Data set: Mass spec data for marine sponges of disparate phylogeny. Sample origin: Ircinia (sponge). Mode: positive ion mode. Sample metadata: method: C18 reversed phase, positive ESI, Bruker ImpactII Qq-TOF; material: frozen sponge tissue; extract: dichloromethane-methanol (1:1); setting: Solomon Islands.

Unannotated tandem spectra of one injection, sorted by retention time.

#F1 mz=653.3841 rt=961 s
653.3839	100
651.3681	65
634.3881	2
527.2448	2
515.2430	4
502.2596	2
461.1976	2
460.2108	3
177.1636	2
137.1322	2

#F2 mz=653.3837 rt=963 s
653.3837	100
651.3679	53
634.3904	2
527.2422	1
515.2427	2
502.2584	2
462.2250	1
461.1987	2
460.2115	3
177.1638	1
137.1322	2

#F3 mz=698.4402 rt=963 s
698.4405	100
696.4252	23
667.4172	12
666.4149	22
577.2784	12
551.2639	40
549.2500	30
511.2324	39
501.2280	11
499.2323	11
203.1790	22
191.1779	14
177.1631	20
163.1478	14
137.1324	13
123.1165	12
121.1018	12
119.0848	13
95.0847	13

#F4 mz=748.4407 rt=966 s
748.4424	20
746.5759	8
746.4265	9
745.3967	5
716.4150	3
715.3989	3
714.4023	4
523.2164	5
522.2145	11
476.2074	3
359.2463	8
191.1789	4
185.0770	5
184.0733	100
177.1633	5
163.1482	3
137.1321	6
124.9997	3
119.0853	3
109.1011	3
95.0858	3
86.0961	4

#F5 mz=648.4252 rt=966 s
648.4262	100
646.3833	29
645.3821	52
630.3861	19
629.3857	42
616.4022	18
598.3909	20
572.4091	25
474.2651	18
448.2488	25
408.2171	17
137.1325	30

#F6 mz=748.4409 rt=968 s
748.4420	24
746.6015	10
746.5729	9
746.4218	10
745.4756	3
745.4003	4
716.4095	3
714.4021	4
523.2142	5
522.2128	10
359.2444	8
203.1784	4
185.0756	5
184.0727	100
177.1634	4
137.1322	6
95.0852	3
86.0967	4

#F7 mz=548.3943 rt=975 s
548.3968	5
472.3153	8
471.3121	26
413.2964	4
412.2935	26
411.2901	100
177.0894	3
119.0487	5
81.0699	4

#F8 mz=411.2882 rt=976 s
411.2898	52
409.3467	19
381.2625	21
380.2593	96
286.1440	13
260.1277	33
256.1332	10
221.1012	14
220.0970	100
206.0816	31
190.0860	22
95.0859	12

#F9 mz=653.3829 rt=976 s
653.3860	100
651.3713	4
463.2110	1
461.1987	1

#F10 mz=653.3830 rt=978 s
653.3850	100
651.3690	1
461.1966	1

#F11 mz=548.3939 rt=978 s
548.3981	4
472.3165	8
471.3115	27
413.2965	5
412.2935	30
411.2899	100
177.0883	4
119.0479	3
81.0697	5

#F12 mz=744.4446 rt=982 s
744.4468	21
742.4362	10
741.4337	11
714.4219	4
713.4238	6
712.4197	10
710.4084	4
319.2258	4
203.1791	4
191.1780	4
185.0762	5
184.0728	100
177.1629	10
137.1324	5

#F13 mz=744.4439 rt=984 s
744.4443	21
742.4753	7
742.4358	9
741.4340	9
713.4211	6
712.4210	9
710.4056	4
203.1802	4
191.1784	3
184.0729	100
177.1635	7
137.1317	6
109.1008	3
95.0853	5
86.0960	4

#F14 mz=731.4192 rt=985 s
731.4195	10
728.4178	2
704.4441	4
703.4407	16
702.4373	100
700.4219	3
698.4388	3
698.4065	3
591.5718	3
550.2806	2
526.2806	2
512.2645	3
184.0735	7
177.1634	4
137.1318	3
95.0859	2

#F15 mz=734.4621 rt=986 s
734.4619	42
732.4450	6
731.4681	5
731.4188	4
704.4428	11
703.4396	46
702.4362	100
578.3122	2
550.2803	3
526.2782	3
512.2639	5
184.0735	4
177.1635	4
137.1325	2

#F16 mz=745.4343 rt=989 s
745.4337	25
743.4144	9
742.4766	5
742.4390	5
716.3834	4
715.4347	4
714.4315	6
713.4162	6
712.4182	7
711.3937	4
337.1797	7
203.1795	5
191.1796	4
189.1631	4
185.0767	5
184.0731	100
177.1640	10
137.1321	10
95.0854	5

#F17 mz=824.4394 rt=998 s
793.4211	10
792.4154	15
654.3889	6
653.3837	16
503.2443	9
501.2265	5
466.2236	6
465.2136	10
464.2104	43
437.2191	24
436.2156	100
356.2588	19
327.1967	9
184.0732	18
177.1633	8
155.0815	14

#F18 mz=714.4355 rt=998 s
714.4375	14
712.4226	12
683.3969	4
681.4005	2
680.3958	5
671.3860	9
670.3831	40
669.3796	91
627.3969	5
626.3937	23
625.3904	49
524.2375	2
523.2350	6
479.1990	5
478.1953	29
477.1916	100
450.2001	3
449.1965	7
337.1807	3
177.1641	3
137.1322	2

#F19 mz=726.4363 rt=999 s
726.4377	100
536.2569	5
535.2528	29
534.2499	93
516.2384	3

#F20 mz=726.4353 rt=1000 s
726.4368	100
536.2542	6
535.2527	31
534.2488	91
516.2384	2

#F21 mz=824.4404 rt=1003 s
793.4178	8
792.4120	17
654.3862	7
653.3832	19
504.2430	5
503.2421	10
501.2246	5
466.2216	5
465.2126	12
464.2093	48
463.2090	5
438.2163	6
437.2173	27
436.2150	100
420.2528	8
356.2578	17
329.2081	6
327.1944	12
184.0730	19
177.1635	10
155.0809	10
137.1320	5

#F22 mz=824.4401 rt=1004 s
793.4183	9
792.4126	15
654.3869	8
653.3835	19
503.2426	7
501.2287	4
466.2189	5
465.2123	12
464.2097	39
463.2107	5
438.2160	6
437.2174	23
436.2147	100
421.2568	5
420.2523	12
356.2581	17
329.2099	6
327.1944	10
184.0725	15
177.1631	8
155.0816	8
137.1316	6

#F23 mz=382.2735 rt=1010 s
382.2744	100
380.2588	2
191.0940	11
190.0866	6

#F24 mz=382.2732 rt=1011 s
382.2737	100
380.2581	2
192.0985	1
191.0938	12
190.0859	6

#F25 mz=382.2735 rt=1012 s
382.2732	100
380.2587	1
192.0971	1
191.0928	11
190.0853	6

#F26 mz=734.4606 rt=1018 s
734.4623	41
732.5914	5
732.4414	18
731.4253	18
717.4563	4
716.4546	6
704.4451	11
703.4421	44
702.4377	100
701.4105	5
700.4163	5
691.4200	4
592.5776	4
591.5721	9
550.2821	3
191.1800	3
184.0732	23
177.1644	8
137.1319	9
109.1013	4
95.0849	4

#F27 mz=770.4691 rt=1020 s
770.4744	12
768.4802	6
738.4371	9
411.2756	11
364.2274	15
214.0862	10
184.0730	100
177.1635	7
174.0545	5

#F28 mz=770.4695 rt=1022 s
770.4759	12
768.4895	7
738.4346	8
734.4166	5
411.2763	14
364.2263	13
214.0858	6
185.0757	5
184.0729	100
177.1625	6

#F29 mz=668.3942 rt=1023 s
668.3959	100
666.3714	19
653.3853	19
625.4012	13
624.4059	30
621.3107	19
521.2568	10
518.2542	11
503.2425	20
478.2215	20
477.1925	21
329.2104	10
203.1796	11
191.1794	22
189.1636	11
179.0702	15
177.1631	24
139.0387	11
137.1322	25
123.1168	12
109.1018	10
95.0855	14

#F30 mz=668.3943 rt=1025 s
668.3966	100
666.3721	22
653.3878	22
625.4003	14
624.4053	25
621.3120	23
503.2440	36
478.2241	23
477.1923	26
343.1906	15
329.2112	14
203.1787	17
191.1805	16
189.1648	13
179.0695	20
177.1637	31
139.0381	16
137.1321	29
123.1165	13
121.1014	16
109.1007	16
95.0860	17

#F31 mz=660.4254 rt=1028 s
660.4261	100
658.4113	22
657.4135	13
629.4000	5
628.4021	9
466.2242	4
177.1634	4
137.1331	6

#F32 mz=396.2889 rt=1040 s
396.2891	100
394.2734	1
206.1130	2
205.1090	13
204.1016	6
162.0546	1

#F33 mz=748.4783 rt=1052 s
748.4750	33
746.5697	14
746.4594	10
718.4565	6
717.4538	24
716.4509	56
698.4415	4
392.2427	7
374.2318	9
185.0752	8
184.0726	100
177.1627	6

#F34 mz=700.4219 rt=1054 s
700.4211	100
698.4399	91
670.4001	5
669.3972	17
668.3942	41
667.4173	29
666.4144	55
658.3850	6
532.2680	5
518.2557	5
478.2222	4
328.2268	6
137.1317	4

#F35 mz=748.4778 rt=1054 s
748.4762	39
746.5687	14
746.4603	10
734.4406	10
718.4557	8
717.4537	29
716.4510	61
698.4385	5
392.2419	10
374.2322	11
185.0753	6
184.0725	100
177.1629	6

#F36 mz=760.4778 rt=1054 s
760.4760	13
730.4440	6
729.4540	18
728.4509	33
718.4385	6
717.4338	15
359.2215	6
327.1942	6
184.0728	100
177.1619	6

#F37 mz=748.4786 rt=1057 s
748.4767	51
746.5718	10
746.4299	8
734.4407	14
718.4575	13
717.4544	39
716.4507	85
698.4407	7
392.2417	7
374.2325	7
185.0762	6
184.0723	100

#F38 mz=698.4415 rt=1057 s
698.4407	100
696.4243	9
677.4016	6
676.3958	8
669.4009	6
668.3967	23
667.4183	29
666.4143	59
665.3891	5
659.3893	8
658.3843	14

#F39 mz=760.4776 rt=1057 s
760.4736	8
729.4529	8
728.4526	17
717.4344	11
189.1620	5
184.0727	100
177.1632	5

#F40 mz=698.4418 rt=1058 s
698.4402	100
696.4266	9
676.3979	6
669.4005	6
668.3961	17
667.4180	31
666.4146	64
659.3907	7
658.3835	18
514.2578	5
177.1634	5

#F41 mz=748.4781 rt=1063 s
748.4775	49
734.4417	2
718.4576	11
717.4547	48
716.4511	100
698.4415	3
656.4306	3
494.2523	2
398.2324	3
184.0724	12
177.1632	3
137.1318	2

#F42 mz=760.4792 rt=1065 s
760.4758	8
729.4561	11
728.4517	21
717.4346	6
184.0728	100

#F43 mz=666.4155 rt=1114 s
666.4154	100
635.3945	7
634.3892	18
474.2272	11
446.2324	8
444.2153	8
119.0852	5

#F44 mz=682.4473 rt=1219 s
682.4480	100
651.4267	13
650.4225	26
619.3996	7
618.3961	13
494.2699	5
490.2588	6
458.2321	6

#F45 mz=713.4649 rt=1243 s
713.4661	100
710.5672	2
698.4436	3
681.4406	3
666.4167	2
521.2782	2

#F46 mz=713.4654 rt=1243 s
713.4669	100
698.4447	3
681.4415	3
666.4174	2
522.2847	2
521.2792	2

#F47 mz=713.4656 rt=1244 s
713.4664	100
698.4411	4
682.4437	2
681.4419	4
666.4182	3
521.2770	2

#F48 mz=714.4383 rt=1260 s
714.4423	15
712.4228	7
684.4193	11
683.4166	44
682.4126	100
651.3889	6
650.3876	10

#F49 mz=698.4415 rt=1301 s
698.4437	100
696.5188	2
668.4236	2
667.4214	10
666.4182	23
635.3943	4
634.3917	7
542.2903	3
510.2674	2
507.2596	4
506.2556	10
479.2630	2
478.2609	6
476.2443	5
474.2297	5
446.2336	3
444.2184	4
286.0729	3
189.1638	5
162.0198	11
140.0378	3
119.0857	4

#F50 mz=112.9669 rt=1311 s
89.0022	4
88.0042	5
74.9374	6
72.9372	100
71.9402	14
70.9417	4

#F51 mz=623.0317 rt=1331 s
623.0322	100
558.0189	29
540.0058	74
477.9892	41
475.9951	28
393.9727	26
331.9548	21

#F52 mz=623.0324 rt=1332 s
623.0312	100
558.0177	43
540.0054	84
477.9893	37
475.9941	35
455.9867	27
393.9706	36

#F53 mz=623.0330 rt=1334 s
623.0314	100
558.0182	35
540.0063	99
477.9890	49
475.9925	29
455.9865	22
415.9722	20
413.9767	21
393.9710	28

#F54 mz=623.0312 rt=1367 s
623.0317	100
558.0179	31
540.0063	81
477.9895	40
475.9931	27
455.9886	20
415.9717	19
413.9760	20
393.9702	23
331.9534	19
289.9438	15

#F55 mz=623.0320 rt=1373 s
623.0311	100
558.0170	26
540.0063	74
477.9904	38
475.9958	19
455.9870	19
393.9706	22
289.9431	15

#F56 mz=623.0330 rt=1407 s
623.0325	100
558.0155	33
540.0060	67
477.9886	33
475.9948	23
455.9864	18
413.9753	18
393.9714	31
331.9560	14
289.9423	14

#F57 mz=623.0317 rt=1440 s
623.0323	100
558.0160	27
540.0059	72
477.9905	41
475.9926	24
455.9855	24
415.9706	18
413.9777	22
393.9705	25

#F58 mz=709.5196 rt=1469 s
709.5173	62
707.5402	10
706.5360	14
675.4057	5
674.4047	5
559.3780	10
381.3151	6
367.1876	14
364.3083	26
363.3041	100
209.1322	5
185.0760	7
184.0729	81
162.0197	7
157.1022	7
140.0366	6
137.1321	9

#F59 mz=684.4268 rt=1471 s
684.4262	71
655.4099	5
654.4130	9
652.4001	6
492.2393	6
460.2123	5
363.2389	11
362.2362	66
348.2199	7
140.0374	100
119.0856	5

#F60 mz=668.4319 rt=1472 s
668.4307	100
666.4163	17
637.4084	7
636.4046	14
477.2452	5
476.2438	9
348.2205	16
191.1794	18
140.0377	22

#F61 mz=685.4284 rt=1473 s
685.4272	42
666.4153	5
655.4118	5
654.4159	9
653.3988	4
652.3979	9
492.2386	9
363.2395	14
362.2360	67
348.2199	5
189.1635	4
141.0408	4
140.0375	100
137.1324	4

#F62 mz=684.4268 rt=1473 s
684.4249	92
682.4105	5
666.4161	4
655.4055	5
654.4120	7
653.4005	4
652.3979	8
493.2410	4
492.2394	9
460.2134	6
363.2391	10
362.2357	58
348.2203	5
189.1646	4
141.0389	4
140.0374	100
137.1328	4
119.0855	4

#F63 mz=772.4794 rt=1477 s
772.4776	76
740.4517	10
710.4384	5
709.4351	9
509.4921	15
185.0752	5
184.0730	100
140.0378	7
